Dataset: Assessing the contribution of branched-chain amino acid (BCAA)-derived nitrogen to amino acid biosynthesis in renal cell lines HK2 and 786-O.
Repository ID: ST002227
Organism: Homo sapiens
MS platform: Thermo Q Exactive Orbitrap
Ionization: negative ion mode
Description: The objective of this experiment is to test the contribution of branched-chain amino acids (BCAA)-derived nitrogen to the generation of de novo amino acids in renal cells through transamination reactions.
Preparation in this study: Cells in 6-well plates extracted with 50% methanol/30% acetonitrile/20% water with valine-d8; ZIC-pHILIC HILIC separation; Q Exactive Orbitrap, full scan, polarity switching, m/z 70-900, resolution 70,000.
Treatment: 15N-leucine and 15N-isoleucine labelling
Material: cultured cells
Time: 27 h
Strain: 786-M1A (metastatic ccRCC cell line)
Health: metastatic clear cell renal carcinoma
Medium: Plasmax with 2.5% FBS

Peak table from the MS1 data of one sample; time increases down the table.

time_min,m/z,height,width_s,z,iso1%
19.21,219.166,6.4e4,168,-,-
19.23,120.972,2.9e5,19,-,-
19.23,134.961,2.5e5,98,-,-
19.23,76.970,1.9e5,14,-,-
19.27,129.092,4.9e5,13,-,-
19.27,125.900,1.6e5,31,-,-
19.34,120.972,3.0e5,8,-,-
19.44,89.024,1.8e5,12,-,-
19.47,146.966,7.0e5,74,-,-
19.51,80.917,1.9e5,67,-,-
19.53,123.902,4.2e5,33,-,-
19.56,76.970,1.7e5,13,-,-
19.56,155.071,5.2e4,164,-,-
19.60,144.975,7.1e5,10,-,-
19.60,145.123,1.9e5,79,-,-
19.62,115.040,2.0e5,38,-,-
19.64,341.868,6.8e4,93,-,-
19.66,76.970,1.9e5,13,-,-
19.66,140.919,1.3e5,74,-,-
19.68,120.972,3.3e5,20,-,-
19.68,78.919,1.8e5,70,-,-
19.73,105.936,4.9e5,7,-,-
19.80,125.900,1.4e5,9,-,-
19.84,192.911,1.3e5,128,-,-
19.84,308.882,6.6e4,101,-,-
19.86,255.900,5.7e4,124,-,-
19.88,96.977,1.8e5,8,-,-
19.90,120.972,3.8e5,16,-,-
19.92,76.970,1.8e5,9,-,-
19.95,338.860,4.9e4,42,-,-
19.97,146.966,5.8e5,10,-,-
19.99,115.003,7.8e4,22,-,-
20.01,129.092,4.9e5,25,-,-
20.01,195.905,4.5e5,134,-,-
20.01,117.928,2.3e5,69,-,-
20.01,196.903,1.0e5,130,-,-
20.01,114.934,9.0e4,135,-,-
20.08,125.900,1.5e5,17,-,-
20.10,105.936,4.7e5,23,-,-
20.10,96.977,1.9e5,12,-,-
20.10,288.886,1.0e5,112,-,-
20.12,121.029,6.1e5,58,-,-
20.12,115.040,2.0e5,15,-,-
20.12,76.970,1.7e5,22,-,-
20.14,95.980,2.8e5,36,-,-
20.14,80.917,2.1e5,43,-,-
20.16,120.972,3.8e5,12,-,-
20.18,105.936,4.7e5,18,-,-
20.21,146.966,5.5e5,10,-,-
20.21,96.977,1.7e5,14,-,-
20.21,94.964,1.2e5,168,-,-
20.21,322.862,5.1e4,120,-,-
20.23,194.952,5.5e4,56,-,-
20.25,115.003,8.2e4,40,-,-
20.25,129.019,6.4e4,120,-,-
20.25,388.834,5.5e4,98,-,-
20.31,89.024,2.0e5,69,-,-
20.33,78.919,1.6e5,36,-,-
20.36,120.972,4.0e5,19,-,-
20.36,115.040,1.9e5,16,-,-
20.36,125.900,1.5e5,30,-,-
20.36,190.918,8.6e4,139,-,-
20.38,144.975,6.0e5,9,-,-
20.40,123.902,3.9e5,39,-,-
20.40,93.001,2.7e5,136,-,-
20.40,165.019,2.6e5,230,1,11
20.40,102.064,1.4e5,26,-,-
20.44,154.959,7.6e4,116,-,-
20.51,98.967,8.9e4,171,-,-
20.53,168.961,1.1e5,81,-,-
20.59,76.970,1.7e5,21,-,-
20.62,144.975,5.9e5,16,-,-
20.62,120.972,4.5e5,35,-,-
20.62,134.961,2.6e5,61,-,-
20.62,115.040,2.0e5,8,-,-
20.62,96.977,1.9e5,157,-,-
20.64,105.936,4.8e5,20,-,-
20.64,80.917,1.8e5,12,-,-
20.64,117.928,1.7e5,14,-,-
20.64,99.926,9.7e4,157,-,-
20.64,118.927,5.7e4,21,-,-
20.64,148.961,5.7e4,104,-,-
20.68,164.939,8.8e4,113,-,-
20.68,152.927,6.4e4,140,-,-
20.70,123.902,4.1e5,12,-,-
20.70,134.961,2.6e5,5,-,-
20.72,172.970,1.9e5,163,-,-
20.72,143.915,1.9e5,200,-,-
20.81,144.975,5.4e5,5,-,-
20.81,105.936,4.0e5,9,-,-
20.81,147.030,5.1e4,39,-,-
20.84,191.019,1.5e5,178,-,-
20.86,76.970,1.6e5,16,-,-
20.86,256.890,9.7e4,23,-,-
20.86,115.003,7.7e4,18,-,-
20.88,129.019,5.6e4,174,-,-
20.90,134.961,2.5e5,38,-,-
20.90,118.009,1.3e5,73,-,-
20.94,144.975,5.9e5,10,-,-
20.99,80.965,1.3e5,13,-,-
